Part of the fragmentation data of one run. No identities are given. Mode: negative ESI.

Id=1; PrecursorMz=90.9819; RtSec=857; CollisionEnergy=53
50.0097 = 679
51.0222 = 732
55.0075 = 763
56.0608 = 708
68.0910 = 846
71.0096 = 899
75.9029 = 854
80.0443 = 1000
83.0529 = 918
89.0593 = 731
END

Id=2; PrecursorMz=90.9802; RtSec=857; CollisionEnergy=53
71.7279 = 933
83.4040 = 984
83.8160 = 1000
END

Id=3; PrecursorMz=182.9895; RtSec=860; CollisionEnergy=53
68.9958 = 1000
112.9871 = 276
END

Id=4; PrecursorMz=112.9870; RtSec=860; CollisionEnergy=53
68.9958 = 1000
END

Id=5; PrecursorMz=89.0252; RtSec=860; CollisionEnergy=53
60.9840 = 15
63.0795 = 15
68.9326 = 15
71.0140 = 19
76.0065 = 19
87.0097 = 25
89.0252 = 1000
END

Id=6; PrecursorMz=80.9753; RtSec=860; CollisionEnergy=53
62.7943 = 860
71.5549 = 1000
END

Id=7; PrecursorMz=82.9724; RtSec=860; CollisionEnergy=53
57.0189 = 847
72.0832 = 1000
END

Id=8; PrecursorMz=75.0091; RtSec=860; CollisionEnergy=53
55.4362 = 51
57.2089 = 47
57.4850 = 44
70.1312 = 48
75.0090 = 1000
END

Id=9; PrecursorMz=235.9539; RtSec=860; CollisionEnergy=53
61.9884 = 1000
END

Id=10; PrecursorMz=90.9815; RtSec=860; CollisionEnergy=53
52.9031 = 982
57.9018 = 996
63.1694 = 1000
68.7787 = 968
69.0893 = 966
END

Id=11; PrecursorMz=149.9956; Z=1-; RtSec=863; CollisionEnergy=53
51.4273 = 385
91.9931 = 570
149.9961 = 1000
END

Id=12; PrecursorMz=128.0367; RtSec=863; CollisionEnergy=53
61.0197 = 159
83.9932 = 159
121.8605 = 188
122.9001 = 187
128.0369 = 1000
END

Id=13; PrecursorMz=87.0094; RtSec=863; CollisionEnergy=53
51.2220 = 307
61.2133 = 385
82.4398 = 374
87.0094 = 1000
END

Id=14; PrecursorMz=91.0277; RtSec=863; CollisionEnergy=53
50.5915 = 994
55.0723 = 847
55.6918 = 986
56.1490 = 963
56.2949 = 1000
59.4808 = 880
62.2084 = 921
END

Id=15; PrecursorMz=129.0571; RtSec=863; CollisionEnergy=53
53.2717 = 116
54.3994 = 128
74.1667 = 122
84.9436 = 1000
91.9916 = 161
END

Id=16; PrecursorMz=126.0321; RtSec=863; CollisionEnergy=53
89.8725 = 654
91.9902 = 1000
108.0146 = 779
110.9056 = 687
126.0322 = 903
END

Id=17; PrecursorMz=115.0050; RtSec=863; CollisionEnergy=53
68.9393 = 592
68.9960 = 797
74.9570 = 587
85.9227 = 566
91.9892 = 1000
END

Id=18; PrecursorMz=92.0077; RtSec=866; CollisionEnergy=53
51.2762 = 837
51.8709 = 844
58.5624 = 970
61.5393 = 969
78.4674 = 988
86.2397 = 1000
END

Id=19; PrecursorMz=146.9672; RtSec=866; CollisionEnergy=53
61.9884 = 1000
END

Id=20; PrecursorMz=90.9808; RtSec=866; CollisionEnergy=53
51.3355 = 695
61.0224 = 782
62.9451 = 879
64.5636 = 859
77.6393 = 1000
77.8576 = 842
END

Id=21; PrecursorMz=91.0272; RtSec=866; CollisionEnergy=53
76.2041 = 974
78.9337 = 1000
END

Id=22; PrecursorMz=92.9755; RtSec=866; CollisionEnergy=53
50.3532 = 496
62.6983 = 616
65.0147 = 1000
80.8121 = 589
END

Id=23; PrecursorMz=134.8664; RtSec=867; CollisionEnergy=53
65.0146 = 396
66.0099 = 159
89.0252 = 41
92.0263 = 1000
106.0299 = 49
134.8671 = 160
END

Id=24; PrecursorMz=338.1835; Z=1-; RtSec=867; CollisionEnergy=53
62.9912 = 663
91.9883 = 974
91.9931 = 1000
110.0739 = 847
169.1711 = 650
169.1873 = 672
300.9625 = 607
338.1847 = 961
END

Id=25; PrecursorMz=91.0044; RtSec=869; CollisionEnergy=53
60.5627 = 1000
73.1081 = 900
END

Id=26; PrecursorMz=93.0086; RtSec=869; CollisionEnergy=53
56.9366 = 507
65.0148 = 1000
65.9990 = 607
93.0108 = 678
END

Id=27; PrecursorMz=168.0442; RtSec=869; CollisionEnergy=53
78.9594 = 1000
END

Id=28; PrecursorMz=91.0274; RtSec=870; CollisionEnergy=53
52.4162 = 741
72.9931 = 967
86.6911 = 805
91.0302 = 1000
END

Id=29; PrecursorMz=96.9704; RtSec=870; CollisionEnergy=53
78.9594 = 1000
79.9578 = 235
END

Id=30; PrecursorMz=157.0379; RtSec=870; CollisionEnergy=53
56.2284 = 395
63.4847 = 448
63.6709 = 510
69.3681 = 415
72.7896 = 419
76.6837 = 420
84.5669 = 426
91.9924 = 1000
105.8849 = 498
114.0329 = 567
117.3574 = 431
146.2658 = 511
END

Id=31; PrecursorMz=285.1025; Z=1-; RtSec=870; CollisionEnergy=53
53.6851 = 959
72.8721 = 948
82.4236 = 989
195.6201 = 1000
196.0773 = 982
END

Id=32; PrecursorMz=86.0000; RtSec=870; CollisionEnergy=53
53.9308 = 363
56.6550 = 359
58.7044 = 315
78.4922 = 382
85.9999 = 1000
END

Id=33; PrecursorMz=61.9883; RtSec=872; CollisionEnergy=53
61.9883 = 1000
END

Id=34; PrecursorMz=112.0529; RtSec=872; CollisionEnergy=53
59.0334 = 30
68.9959 = 39
91.9885 = 53
91.9935 = 65
94.0077 = 30
112.0532 = 1000
END

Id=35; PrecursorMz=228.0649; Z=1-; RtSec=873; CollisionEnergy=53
68.9959 = 1000
78.9595 = 65
112.9871 = 272
182.9896 = 81
END

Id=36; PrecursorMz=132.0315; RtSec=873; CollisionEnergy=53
74.0105 = 269
87.9371 = 260
88.0412 = 1000
91.9907 = 831
115.0054 = 550
132.0318 = 560
END

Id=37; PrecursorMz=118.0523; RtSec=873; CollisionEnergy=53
54.9712 = 268
72.0095 = 436
74.0250 = 1000
118.0525 = 396
END

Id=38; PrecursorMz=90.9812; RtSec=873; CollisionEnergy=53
50.1264 = 790
65.8733 = 751
74.7421 = 714
86.6274 = 1000
88.5046 = 858
END

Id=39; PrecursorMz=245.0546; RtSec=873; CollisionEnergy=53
61.9884 = 1000
70.4280 = 60
91.9903 = 165
96.6689 = 75
106.2944 = 67
120.7233 = 72
133.6282 = 66
157.5719 = 62
163.4647 = 69
181.1657 = 63
181.6862 = 82
218.5444 = 69
END

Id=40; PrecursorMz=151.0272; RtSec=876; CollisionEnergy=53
51.4088 = 101
52.8859 = 89
53.6016 = 95
74.9651 = 111
101.4904 = 120
108.0215 = 742
109.3820 = 106
144.4748 = 116
151.0272 = 1000
END

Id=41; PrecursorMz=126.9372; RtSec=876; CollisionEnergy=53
58.0342 = 86
63.5223 = 92
65.6048 = 95
69.4606 = 81
80.7533 = 96
82.6890 = 90
82.9465 = 1000
89.8017 = 121
91.4042 = 99
112.3885 = 101
END

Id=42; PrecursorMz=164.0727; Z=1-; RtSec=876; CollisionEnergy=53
83.9384 = 559
91.9888 = 1000
100.0935 = 567
100.1017 = 653
142.0306 = 678
147.0465 = 885
164.0736 = 899
END

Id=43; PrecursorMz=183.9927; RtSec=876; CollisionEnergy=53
68.9959 = 1000
69.9992 = 559
91.9886 = 154
91.9933 = 134
113.9902 = 274
END

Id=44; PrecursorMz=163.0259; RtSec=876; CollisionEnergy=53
58.0780 = 751
60.7315 = 686
139.7938 = 1000
144.9935 = 716
END

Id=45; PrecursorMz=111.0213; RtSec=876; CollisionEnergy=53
68.9803 = 337
78.9598 = 1000
91.9921 = 472
111.0220 = 857
END

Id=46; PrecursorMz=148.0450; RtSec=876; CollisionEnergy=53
50.4850 = 760
56.8650 = 713
58.7593 = 727
83.3554 = 780
91.9916 = 1000
143.2166 = 920
END

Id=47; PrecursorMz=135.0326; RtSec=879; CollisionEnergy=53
65.0145 = 436
66.0098 = 149
92.0263 = 1000
135.0328 = 651
END

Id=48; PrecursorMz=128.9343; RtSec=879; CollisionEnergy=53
51.1938 = 128
76.6442 = 141
84.9437 = 1000
91.9900 = 275
END

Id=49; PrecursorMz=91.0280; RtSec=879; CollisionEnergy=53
56.4685 = 947
57.2875 = 972
59.2659 = 958
63.2586 = 894
64.1039 = 1000
87.4295 = 970
88.3975 = 937
END

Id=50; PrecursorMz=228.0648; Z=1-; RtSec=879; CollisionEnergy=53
65.9366 = 91
68.9958 = 1000
69.9995 = 287
77.9863 = 68
78.9597 = 231
80.9640 = 217
91.9902 = 126
112.9874 = 164
188.9373 = 82
205.0761 = 82
END

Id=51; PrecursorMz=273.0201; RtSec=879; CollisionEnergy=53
54.0323 = 124
68.9958 = 1000
75.9506 = 119
89.0252 = 263
112.9874 = 182
130.9822 = 138
135.9418 = 136
183.8513 = 132
243.2453 = 139
END

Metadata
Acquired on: Thermo Q Exactive Orbitrap
Run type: pooled QC
Sample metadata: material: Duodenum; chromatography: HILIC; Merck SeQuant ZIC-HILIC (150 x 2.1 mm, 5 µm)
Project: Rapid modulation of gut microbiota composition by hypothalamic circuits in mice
